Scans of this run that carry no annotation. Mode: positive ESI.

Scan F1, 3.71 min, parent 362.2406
  Ion m/z   rel_int
===================
  362.241       100

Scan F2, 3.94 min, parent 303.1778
  Ion m/z   rel_int
===================
  215.128        14
  238.184         5
  303.178       100

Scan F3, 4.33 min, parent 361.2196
  Ion m/z   rel_int
===================
  251.080         3
  359.198         5
  361.219       100

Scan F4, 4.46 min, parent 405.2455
  Ion m/z   rel_int
===================
  403.219         6
  405.245       100

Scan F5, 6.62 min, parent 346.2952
  Ion m/z   rel_int
===================
   95.082         4
  227.200       100
  228.202        15
  229.206         4
  346.293        10

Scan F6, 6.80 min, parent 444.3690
  Ion m/z   rel_int
===================
   95.085         9
   99.044        18
  105.070         5
  109.101         9
  121.101         4
  123.117         5
  133.102         8
  135.118         4
  147.116         6
  149.132         3
  153.092         4
  161.134         5
  163.148         3
  245.226        14
  263.237        14
  307.263       100
  308.266        32
  309.271         4
  323.259         3
  325.272        19
  326.276         6
  444.368        56

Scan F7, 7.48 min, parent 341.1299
  Ion m/z   rel_int
===================
  255.232        52
  282.279       100
  283.282        14
  326.304        12

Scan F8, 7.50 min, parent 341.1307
  Ion m/z   rel_int
===================
  136.921         5
  255.232        61
  282.279       100
  283.281        16
  326.305        16

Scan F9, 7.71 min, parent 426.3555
  Ion m/z   rel_int
===================
   95.085         4
  109.100         9
  121.100         2
  307.263       100
  308.266        27
  309.266         4
  426.356        21

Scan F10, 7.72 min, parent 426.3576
  Ion m/z   rel_int
===================
   95.085         7
  109.101         6
  121.101         2
  123.115         3
  133.102         2
  307.263       100
  308.266        21
  309.271         3
  426.356        14

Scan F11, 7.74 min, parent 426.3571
  Ion m/z   rel_int
===================
   95.085         4
   99.044         2
  109.100         5
  121.101         2
  123.117         2
  147.116         3
  307.262       100
  308.266        21
  309.268         3
  426.357        16

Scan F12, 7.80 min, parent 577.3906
  Ion m/z   rel_int
===================
  577.392       100
  577.871         5

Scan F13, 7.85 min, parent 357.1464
  Ion m/z   rel_int
===================
  134.118        38
  269.245       100
  270.249        36
  270.314        40
  296.296        37
  357.143        52

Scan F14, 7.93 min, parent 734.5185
  Ion m/z   rel_int
===================
  283.263        52
  284.265        14
  402.356       100
  403.361        23
  404.361         6
  731.472         5

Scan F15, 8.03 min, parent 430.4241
  Ion m/z   rel_int
===================
  228.232        19
  229.236         4
  272.261         4
  287.189         5
  288.254         5
  290.269        17
  291.274         3
  309.282         5
  342.375         5
  349.136         4
  351.133         4
  369.142         5
  386.397         4
  387.149         4
  405.160         7
  423.172         4
  430.424       100

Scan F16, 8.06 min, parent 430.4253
  Ion m/z   rel_int
===================
  228.232         4
  309.279       100
  310.282        30
  311.283         5
  369.140         2
  387.150         3
  405.160         5
  428.374        12
  430.423        14

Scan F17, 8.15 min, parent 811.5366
  Ion m/z   rel_int
===================
  809.444         6
  811.539       100

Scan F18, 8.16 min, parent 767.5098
  Ion m/z   rel_int
===================
  283.262         3
  372.346         8
  767.514       100

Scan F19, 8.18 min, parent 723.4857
  Ion m/z   rel_int
===================
  399.177         3
  721.401         5
  723.487       100

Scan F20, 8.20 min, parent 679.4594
  Ion m/z   rel_int
===================
  399.180         3
  677.367         3
  679.460       100

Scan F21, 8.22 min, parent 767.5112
  Ion m/z   rel_int
===================
  331.178         5
  333.177         6
  399.176         9
  765.415        16
  767.514       100

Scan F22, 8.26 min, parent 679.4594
  Ion m/z   rel_int
===================
  677.372         9
  679.460       100

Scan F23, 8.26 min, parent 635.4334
  Ion m/z   rel_int
===================
  633.328         4
  635.432       100

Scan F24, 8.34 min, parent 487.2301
  Ion m/z   rel_int
===================
  142.939         9
  313.271         3
  363.243         2
  365.145         9
  367.280         7
  383.155        12
  383.276         2
  384.159         4
  401.169        10
  419.177        22
  420.182         5
  437.187        12
  485.288         4
  487.231       100

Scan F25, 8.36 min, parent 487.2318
  Ion m/z   rel_int
===================
  142.939        11
  319.221         3
  365.149         4
  366.156         4
  367.284         8
  368.287         3
  383.154        10
  383.272         2
  401.166         8
  402.161         3
  407.274         6
  419.178        22
  420.179         5
  437.188        17
  438.191         3
  442.194         4
  485.290         6
  487.232       100

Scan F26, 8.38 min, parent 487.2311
  Ion m/z   rel_int
===================
  142.938        10
  310.307         5
  365.144        18
  367.278         6
  383.156        11
  384.159         6
  401.167        18
  402.168         9
  407.271         5
  419.176        32
  420.179         7
  437.186        14
  438.193         7
  485.292         9
  487.231       100

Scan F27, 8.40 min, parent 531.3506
  Ion m/z   rel_int
===================
  142.939         7
  331.170         4
  411.307        12
  451.301         6
  531.350       100

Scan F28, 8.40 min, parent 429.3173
  Ion m/z   rel_int
===================
  146.079         2
  309.278        12
  310.310       100
  311.314        26
  429.318        19

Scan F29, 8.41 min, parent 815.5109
  Ion m/z   rel_int
===================
  487.230         8
  815.510       100

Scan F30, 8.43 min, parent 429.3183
  Ion m/z   rel_int
===================
  121.106         4
  309.278        17
  310.309       100
  311.314        26
  312.315         4
  429.317        38

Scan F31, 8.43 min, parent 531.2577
  Ion m/z   rel_int
===================
  411.306        10
  531.257       100

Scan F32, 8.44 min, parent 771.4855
  Ion m/z   rel_int
===================
  771.485       100

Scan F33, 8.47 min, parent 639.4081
  Ion m/z   rel_int
===================
  554.291         2
  639.407       100

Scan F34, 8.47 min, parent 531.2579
  Ion m/z   rel_int
===================
  142.937         4
  201.114         7
  283.261         7
  411.309        13
  451.306         5
  529.371         4
  531.256       100

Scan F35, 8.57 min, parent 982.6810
  Ion m/z   rel_int
===================
  311.295        27
  312.297         7
  430.389       100
  431.392        29
  432.395         4

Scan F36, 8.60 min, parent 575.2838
  Ion m/z   rel_int
===================
  133.084         6
  215.126         3
  283.260         4
  455.330        11
  456.343         5
  495.323         4
  575.283       100

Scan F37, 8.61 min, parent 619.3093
  Ion m/z   rel_int
===================
  133.084         1
  142.937         1
  499.360        10
  500.363         2
  539.350         2
  617.430         1
  619.310       100

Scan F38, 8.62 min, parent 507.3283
  Ion m/z   rel_int
===================
  309.278        19
  310.282         5
  421.219         2
  429.317         2
  507.329       100

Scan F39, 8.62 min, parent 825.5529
  Ion m/z   rel_int
===================
  531.268         1
  825.554       100

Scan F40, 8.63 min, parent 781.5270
  Ion m/z   rel_int
===================
  133.087         1
  311.294         1
  430.389         1
  781.528       100

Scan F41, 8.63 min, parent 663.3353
  Ion m/z   rel_int
===================
  371.166         1
  543.384         4
  544.392         1
  561.395         1
  563.403         1
  661.306         1
  663.336       100

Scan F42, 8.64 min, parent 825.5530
  Ion m/z   rel_int
===================
  825.554       100

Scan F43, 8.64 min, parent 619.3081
  Ion m/z   rel_int
===================
  177.113         3
  499.361         6
  500.363         3
  539.356         3
  578.364         3
  619.309       100

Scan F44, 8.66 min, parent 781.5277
  Ion m/z   rel_int
===================
  184.071         2
  430.387         3
  431.394         1
  781.528       100

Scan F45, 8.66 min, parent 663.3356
  Ion m/z   rel_int
===================
  184.071         5
  543.385         7
  544.392         2
  663.336       100

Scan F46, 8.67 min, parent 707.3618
  Ion m/z   rel_int
===================
  587.414         2
  606.424         2
  607.428         2
  608.437         1
  707.361       100

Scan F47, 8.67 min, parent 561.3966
  Ion m/z   rel_int
===================
  512.325        10
  561.398       100

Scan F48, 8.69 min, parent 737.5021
  Ion m/z   rel_int
===================
  133.090         1
  737.501       100

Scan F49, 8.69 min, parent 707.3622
  Ion m/z   rel_int
===================
  184.074         1
  380.349         2
  587.418         3
  588.417         1
  605.439         2
  606.424         2
  607.433         2
  707.362       100

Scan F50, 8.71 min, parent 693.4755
  Ion m/z   rel_int
===================
  371.165         1
  693.475       100

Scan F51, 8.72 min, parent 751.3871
  Ion m/z   rel_int
===================
  133.084         3
  311.291         3
  400.378         4
  631.442         3
  649.451         3
  650.457         3
  651.454         3
  751.388       100

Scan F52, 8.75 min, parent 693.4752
  Ion m/z   rel_int
===================
  184.076         3
  693.476       100

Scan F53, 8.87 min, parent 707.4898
  Ion m/z   rel_int
===================
  184.071         5
  366.297         8
  707.492       100

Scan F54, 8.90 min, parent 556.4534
  Ion m/z   rel_int
===================
  109.099         7
  173.116         4
  199.132       100
  200.135        15
  215.130         5
  283.262       100
  284.266        26
  297.280         6
  311.291         5
  556.455        31

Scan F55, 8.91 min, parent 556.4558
  Ion m/z   rel_int
===================
  109.101         3
  199.132        74
  200.136        11
  215.126         3
  283.263       100
  284.266        19
  285.271         3
  297.284         4
  556.457        21

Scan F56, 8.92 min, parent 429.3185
  Ion m/z   rel_int
===================
  309.279         2
  311.294        28
  312.296         7
  337.310         3
  386.179         3
  429.318       100

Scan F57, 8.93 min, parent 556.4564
  Ion m/z   rel_int
===================
  109.100         4
  199.133        70
  200.136        11
  283.262       100
  284.266        19
  285.268         4
  556.457        22

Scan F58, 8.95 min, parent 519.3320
  Ion m/z   rel_int
===================
  133.084         7
  144.076         6
  177.116         6
  456.166         9
  474.184        13
  516.815         6
  517.372        64
  519.331       100

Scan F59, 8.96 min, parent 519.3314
  Ion m/z   rel_int
===================
  260.103         7
  333.183         5
  456.168         6
  474.178        12
  517.369        42
  519.332       100

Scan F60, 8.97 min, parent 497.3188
  Ion m/z   rel_int
===================
  133.087         5
  144.074         6
  177.113         5
  494.303         4
  495.309         5
  497.317       100

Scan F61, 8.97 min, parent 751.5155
  Ion m/z   rel_int
===================
  385.174         5
  751.515       100

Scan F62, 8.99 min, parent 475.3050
  Ion m/z   rel_int
===================
  133.084         5
  311.294         7
  473.344        33
  475.305       100

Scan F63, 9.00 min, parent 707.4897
  Ion m/z   rel_int
===================
  184.073         2
  707.490       100

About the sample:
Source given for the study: Homo sapiens
MS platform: maXis
Run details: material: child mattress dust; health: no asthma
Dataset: Mattress Dust
Keywords: asthma
MassIVE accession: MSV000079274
